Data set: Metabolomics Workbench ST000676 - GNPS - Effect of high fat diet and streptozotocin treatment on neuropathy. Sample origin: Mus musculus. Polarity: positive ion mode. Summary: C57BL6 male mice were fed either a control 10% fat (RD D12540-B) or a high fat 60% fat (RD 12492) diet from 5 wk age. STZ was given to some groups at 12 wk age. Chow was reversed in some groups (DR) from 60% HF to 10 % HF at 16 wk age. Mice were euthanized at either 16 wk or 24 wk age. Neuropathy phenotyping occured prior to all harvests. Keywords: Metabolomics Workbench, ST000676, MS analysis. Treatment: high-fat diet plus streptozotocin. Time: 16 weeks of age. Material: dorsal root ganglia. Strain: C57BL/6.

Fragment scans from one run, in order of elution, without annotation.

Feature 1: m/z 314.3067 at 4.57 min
strong (>30%): 254.2819 314.3055
medium (5-30%): 58.0681 91.0537 149.0247
weak (<5%): 57.0744 69.0730 92.0590 150.0206 150.0279 206.0949 279.2259 296.3290 297.2474

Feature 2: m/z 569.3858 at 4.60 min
strong (>30%): 97.0763 569.3822
weak (<5%): 286.3089

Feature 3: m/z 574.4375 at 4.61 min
strong (>30%): 102.1283 574.4374
medium (5-30%): 361.1925 417.2545 473.3153
weak (<5%): 60.0843 101.1076 149.0216 279.1561 305.1305 572.6196

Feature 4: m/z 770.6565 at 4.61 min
strong (>30%): 298.3110 473.3174
medium (5-30%): 361.1938 417.2568
weak (<5%): 475.3249

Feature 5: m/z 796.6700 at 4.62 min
strong (>30%): 324.3601 796.6656
medium (5-30%): 324.3262 473.3199

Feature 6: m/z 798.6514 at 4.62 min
strong (>30%): 326.3412 798.6518
medium (5-30%): 417.2517 473.3176
weak (<5%): 361.1932

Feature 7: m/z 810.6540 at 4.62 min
strong (>30%): 338.3771 473.3158 810.6542
medium (5-30%): 361.1951 417.2545
weak (<5%): 326.3453 353.2421 354.2529 371.2654 372.2577 390.2705 391.2750

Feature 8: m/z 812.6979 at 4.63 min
strong (>30%): 340.3187 340.3926
medium (5-30%): 254.2845 473.3176 474.3239 475.3179
weak (<5%): 298.3099 338.3770 339.3759 361.1945 474.3035

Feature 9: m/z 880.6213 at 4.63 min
strong (>30%): 473.3167 695.5006
medium (5-30%): 361.1913 417.2515 490.3416 880.6202

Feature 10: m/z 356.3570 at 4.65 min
strong (>30%): 356.3538
medium (5-30%): 59.0629 298.3083 338.3422 339.3429
weak (<5%): 58.0691 59.0521 60.0486 142.1213 252.2689 254.2831 268.2686 270.2777 280.2986 304.3115 322.3148 322.3380 338.4077

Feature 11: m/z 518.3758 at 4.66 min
strong (>30%): 361.1928 417.2532 473.3179 518.3748
medium (5-30%): 305.1273
weak (<5%): 249.0699

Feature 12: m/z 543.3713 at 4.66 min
strong (>30%): 543.3696
medium (5-30%): 71.0620 508.3373
weak (<5%): 59.0633 226.0065 508.4589

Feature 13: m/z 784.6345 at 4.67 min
strong (>30%): 417.2560 473.3180 784.6321
medium (5-30%): 361.1942

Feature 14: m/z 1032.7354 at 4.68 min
strong (>30%): 560.4255
weak (<5%): 88.1162

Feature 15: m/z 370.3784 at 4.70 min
strong (>30%): 59.0634 370.3770
medium (5-30%): 282.3161 312.3250 352.3630 352.3872
weak (<5%): 325.3386 334.3495 335.3300 353.3329 353.3502

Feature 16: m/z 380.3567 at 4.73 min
strong (>30%): 102.1291 348.3233 380.3570
medium (5-30%): 110.0594 270.3180
weak (<5%): 60.0849 88.1150 149.0294 251.0384 251.0879 279.1611 310.2998 320.3273 322.3472 345.1871 362.3474 363.3222

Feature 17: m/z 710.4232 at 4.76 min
strong (>30%): 710.4182
medium (5-30%): 88.1124 413.2613
weak (<5%): 89.1189 301.1404

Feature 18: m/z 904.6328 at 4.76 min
strong (>30%): 284.3314 904.6384
medium (5-30%): 621.3196
weak (<5%): 431.1848 509.1913 621.2886 817.4544

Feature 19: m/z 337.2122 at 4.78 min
strong (>30%): 59.0632 337.2125
medium (5-30%): 57.0716 71.0886 81.0726 95.0881 109.1005 267.2675 319.3401
weak (<5%): 67.0545 85.1019 97.1043 111.1131 123.1161 137.1314 165.1601 201.0456 263.2668

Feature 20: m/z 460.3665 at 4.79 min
strong (>30%): 159.0672 383.3157 460.3683
medium (5-30%): 85.1044 235.0546 270.2726 291.1139 292.1350 302.1503 313.2694 347.1770 348.1733 372.3324 404.2483 425.3203 443.3476
weak (<5%): 57.0739 219.1810

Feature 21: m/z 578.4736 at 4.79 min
strong (>30%): 300.3260
weak (<5%): 279.1535 298.3095 299.3121 299.3405

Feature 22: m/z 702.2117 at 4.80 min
strong (>30%): 355.0697 371.1019 429.0869 445.1165 702.2100
medium (5-30%): 223.0635 267.0013 281.0498 341.0210 503.1102 667.1577
weak (<5%): 207.0350 221.0880 297.0788 463.1187 519.1400 651.1375 667.1879

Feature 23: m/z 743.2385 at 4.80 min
strong (>30%): 270.3169 743.2344
medium (5-30%): 59.0634 271.3200 465.3051
weak (<5%): 339.3054 352.3859 352.4057 627.5606

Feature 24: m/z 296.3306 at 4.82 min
strong (>30%): 149.0234
medium (5-30%): 205.0847 279.1590 296.3302
weak (<5%): 121.0286

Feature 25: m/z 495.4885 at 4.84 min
strong (>30%): 413.2643 495.4936
medium (5-30%): 59.0625 88.1145 301.1370 477.2398 477.4665
weak (<5%): 377.1263 439.1970

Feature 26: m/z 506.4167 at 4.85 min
strong (>30%): 88.1134 506.4137
medium (5-30%): 348.3236 377.1899 433.2404 489.3098 489.3326
weak (<5%): 58.0726 116.1432 209.2124 221.1994

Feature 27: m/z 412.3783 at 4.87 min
strong (>30%): 59.0630 284.2912 354.3726
medium (5-30%): 125.0958 282.3151 296.3268 324.3266 338.3695 338.3842 394.4446 395.3818 395.4057
weak (<5%): 264.2731 367.3551 380.3464 394.3521 395.2972 395.3456

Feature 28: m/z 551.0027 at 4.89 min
strong (>30%): 551.0015
medium (5-30%): 140.1420
weak (<5%): 426.7498 459.3348 494.9201 494.9486

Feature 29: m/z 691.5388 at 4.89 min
strong (>30%): 300.3263 301.3293 413.2646 691.5388
medium (5-30%): 184.0736 301.1416

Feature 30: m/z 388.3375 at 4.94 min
strong (>30%): 129.0527 371.3153 388.3423
medium (5-30%): 101.0591 111.0427 147.0658 177.1189 241.1719 259.1894 300.3219 328.0744 370.1306 371.2221 371.2536
weak (<5%): 88.1079 95.0881 111.0555 301.3342

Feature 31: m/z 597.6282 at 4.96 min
strong (>30%): 298.3099 300.3249
medium (5-30%): 597.6274

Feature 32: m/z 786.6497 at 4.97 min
strong (>30%): 300.3253 487.3315 786.6489
medium (5-30%): 375.2072 431.2693
weak (<5%): 319.1429

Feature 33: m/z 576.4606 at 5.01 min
strong (>30%): 298.3067
medium (5-30%): 88.1133 89.1134 149.0247 205.0860 279.1630 300.3200
weak (<5%): 151.0250 279.1049 281.1625 298.3506 413.2970 559.4675

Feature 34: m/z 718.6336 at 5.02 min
strong (>30%): 300.3261 718.6334
medium (5-30%): 184.0733
weak (<5%): 185.0764 603.5428

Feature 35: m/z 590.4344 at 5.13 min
strong (>30%): 590.4306
medium (5-30%): 88.1135 312.3268 312.3639 573.3939
weak (<5%): 85.1024 89.0612 209.1165 255.1510 282.3158 291.2335 300.3228 383.3116 427.3082 489.4627 555.3378

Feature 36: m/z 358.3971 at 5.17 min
strong (>30%): 340.3849 358.3927
medium (5-30%): 341.0934 341.3587
weak (<5%): 254.2844 256.2983 256.9609 272.2973 300.3259 338.3722 338.3875 340.3280

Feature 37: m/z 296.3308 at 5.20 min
strong (>30%): 149.0237 296.3310
medium (5-30%): 205.0847 279.1578
weak (<5%): 121.0290

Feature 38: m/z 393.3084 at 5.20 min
strong (>30%): 149.0225 150.0273 151.0303
medium (5-30%): 71.0869 122.0342 167.0363 168.0382 169.0388 280.1676 281.1633 375.3530 375.3784 376.2543
weak (<5%): 123.0350 262.1549 279.1570 282.3205 376.2729

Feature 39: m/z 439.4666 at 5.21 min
strong (>30%): 439.4633
medium (5-30%): 88.1161 300.3210 379.2909 398.2929
weak (<5%): 56.0553 58.0663 59.0636 71.0566 124.1207 156.1375 282.3240 323.3111 379.2667 381.3835 381.3976 422.4024 422.4337

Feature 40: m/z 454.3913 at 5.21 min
strong (>30%): 413.2659 454.3910
medium (5-30%): 437.4238
weak (<5%): 301.1416 301.1572 324.3287 350.3933 370.3333 396.4134 436.4209

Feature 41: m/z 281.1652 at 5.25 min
strong (>30%): 149.0221 150.0264 151.0272
medium (5-30%): 205.0867 206.0886 207.0914 281.1673
weak (<5%): 121.0294 122.0369 123.0355

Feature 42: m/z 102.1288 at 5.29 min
strong (>30%): 60.0470 102.1275
medium (5-30%): 60.0836
weak (<5%): 58.0664

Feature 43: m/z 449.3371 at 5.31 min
strong (>30%): 59.0630 449.3404
weak (<5%): 138.0977 312.3564 431.4159

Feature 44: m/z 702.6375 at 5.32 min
strong (>30%): 184.0724 312.3622
medium (5-30%): 185.0759

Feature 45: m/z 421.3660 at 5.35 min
strong (>30%): 421.3712
medium (5-30%): 143.1185 404.3834
weak (<5%): 59.0631 135.0790 149.0196 150.0233 171.1352 256.9935 257.0052 277.1628 310.0321 361.1484 364.3757 364.3959 368.3411 390.3734 403.3949

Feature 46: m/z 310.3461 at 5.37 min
strong (>30%): 310.3466
medium (5-30%): 282.3120 293.1744
weak (<5%): 69.0694 101.0630 127.0817 149.0189 183.1527 185.0900 250.1770 265.1707 268.1315 293.1441 293.2036

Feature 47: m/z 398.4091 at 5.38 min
strong (>30%): 282.3150 340.3539 356.3532 380.3553 380.4198 398.4148
medium (5-30%): 59.0629 312.3575 338.3427 338.3767 342.3422 352.3500 381.3718
weak (<5%): 156.0967 310.3132 363.3541

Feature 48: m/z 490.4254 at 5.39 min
strong (>30%): 165.0903 361.1934 473.3121 490.4199
medium (5-30%): 100.1120 179.1006 305.1290 320.2863 417.2584 429.3757 430.2047 472.3900 472.4561 472.4702 473.3554
weak (<5%): 111.0919 429.4029 472.4120

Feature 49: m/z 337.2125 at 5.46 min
strong (>30%): 59.0629 337.2144
medium (5-30%): 279.0927

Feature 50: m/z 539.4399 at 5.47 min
strong (>30%): 539.4327
medium (5-30%): 59.0637 312.3605 522.4228 522.4426
weak (<5%): 88.1086 88.1179 261.1151 481.4203 481.4427 481.4745 504.4390 521.5496

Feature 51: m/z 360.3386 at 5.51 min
strong (>30%): 284.3217 360.3390
medium (5-30%): 58.0667 163.0744 282.3160 283.3179 301.1436
weak (<5%): 59.0705 121.0988 343.1039 343.1495

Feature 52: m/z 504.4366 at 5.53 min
strong (>30%): 504.4403
medium (5-30%): 487.3290

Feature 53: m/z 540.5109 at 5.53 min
strong (>30%): 487.2878 523.3076 523.3386 523.3917 540.5161
medium (5-30%): 59.0606 88.1106 253.1051 253.1213 326.3802 354.3776 424.4013 463.3687 463.3824 521.6637 522.4716 522.4898 523.4237

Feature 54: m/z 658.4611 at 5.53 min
strong (>30%): 301.1389 658.4649
medium (5-30%): 304.2007 305.3044 413.2933 495.4381 641.5366
weak (<5%): 292.2192

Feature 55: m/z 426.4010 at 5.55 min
strong (>30%): 59.0634 282.3148 368.3479 408.4198 409.4101
medium (5-30%): 69.0724 254.2807 282.2154 284.3035 340.3569 342.3532 354.3749 368.3912 368.4142 370.3633 370.3788 408.3813 409.3853

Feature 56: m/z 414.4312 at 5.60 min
strong (>30%): 354.3739 355.3787 414.4294
medium (5-30%): 59.0631 88.1136 89.1157 301.1416 302.1450 326.3450 356.3731 397.3034 397.3611
weak (<5%): 113.0635 170.9980 171.0143 310.3679 313.3365 337.3434

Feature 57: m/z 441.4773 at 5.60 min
strong (>30%): 88.1133 441.4789
medium (5-30%): 340.3547 354.3737 383.4069
weak (<5%): 355.3647 424.4262

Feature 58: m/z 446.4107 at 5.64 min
strong (>30%): 59.0637 185.1172 302.1346 405.3260 429.3883
medium (5-30%): 149.0235 186.1171 187.1216 254.2874 282.3232 405.2978 411.3108

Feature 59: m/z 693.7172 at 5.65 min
strong (>30%): 184.0724 354.3712 550.4896 693.7239
medium (5-30%): 185.0755 282.2845 298.3440 312.3561 326.3386 368.3478 368.3860 368.4330 382.4034 413.2711 414.2691 549.4882 578.5311 676.5071

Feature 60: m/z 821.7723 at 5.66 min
strong (>30%): 468.4005
medium (5-30%): 468.4803 561.5296 636.5284 637.5040 734.4863 739.5887 763.6073 821.7725
weak (<5%): 184.0739 298.3536 322.3060 339.2914 468.4410 622.4814

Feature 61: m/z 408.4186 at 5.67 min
strong (>30%): 149.0229 391.2841
medium (5-30%): 167.0348 279.1584 408.4200
weak (<5%): 57.0752 71.0857 113.1334 261.1460 282.3165 376.3481

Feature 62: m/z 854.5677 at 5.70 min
strong (>30%): 854.5662
medium (5-30%): 184.0727 577.5169
weak (<5%): 837.5430

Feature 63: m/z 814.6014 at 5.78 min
strong (>30%): 756.5513
medium (5-30%): 184.0717 629.5406 673.5099 814.6028
weak (<5%): 631.4688

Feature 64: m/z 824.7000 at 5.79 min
strong (>30%): 298.3457 824.7048
medium (5-30%): 639.5289
weak (<5%): 635.5549 726.5734 766.5183

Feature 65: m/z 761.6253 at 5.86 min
strong (>30%): 703.5723
medium (5-30%): 184.0732
weak (<5%): 576.5015

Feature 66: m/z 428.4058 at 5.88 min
strong (>30%): 71.0512 113.0943 282.3163 368.3555 410.3852 410.4054 411.3821
medium (5-30%): 57.0712 299.3123 309.3098 340.3573 381.3921 393.3846 411.3477

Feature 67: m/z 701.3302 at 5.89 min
strong (>30%): 575.4996
medium (5-30%): 184.0734
weak (<5%): 183.0479 264.2706

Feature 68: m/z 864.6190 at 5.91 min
strong (>30%): 806.5673
medium (5-30%): 184.0734 604.5400 679.5549
weak (<5%): 678.5478

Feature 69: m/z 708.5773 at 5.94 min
strong (>30%): 184.0731 185.0763
medium (5-30%): 186.0777 706.2753
weak (<5%): 86.0977 124.9998

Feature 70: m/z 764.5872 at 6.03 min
strong (>30%): 623.5021
medium (5-30%): 337.2729 706.5367
weak (<5%): 184.0724 579.5253

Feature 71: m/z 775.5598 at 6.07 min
strong (>30%): 603.5250 775.5604
medium (5-30%): 184.0738 298.3369 590.5276 591.5199 591.5315 595.5897 603.5673 649.4985
weak (<5%): 393.2340 550.3187 577.5519 591.5431 613.6169 634.5229 717.5353 717.5663

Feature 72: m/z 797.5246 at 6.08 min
strong (>30%): 797.5302
medium (5-30%): 184.0737 362.2716 389.3100 437.2614
weak (<5%): 194.9968 361.2723 436.2443 478.3385

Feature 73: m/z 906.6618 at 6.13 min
strong (>30%): 629.5487
medium (5-30%): 889.5770
weak (<5%): 732.5519 806.5717

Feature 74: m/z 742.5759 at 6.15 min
strong (>30%): 742.5658
medium (5-30%): 184.0723 544.5077 562.5150 601.5083 627.5314 724.5714
weak (<5%): 262.2523 339.2882 532.5024 559.4794 559.5086 580.5198 599.5044 600.5068 682.5032 683.5041 725.5093
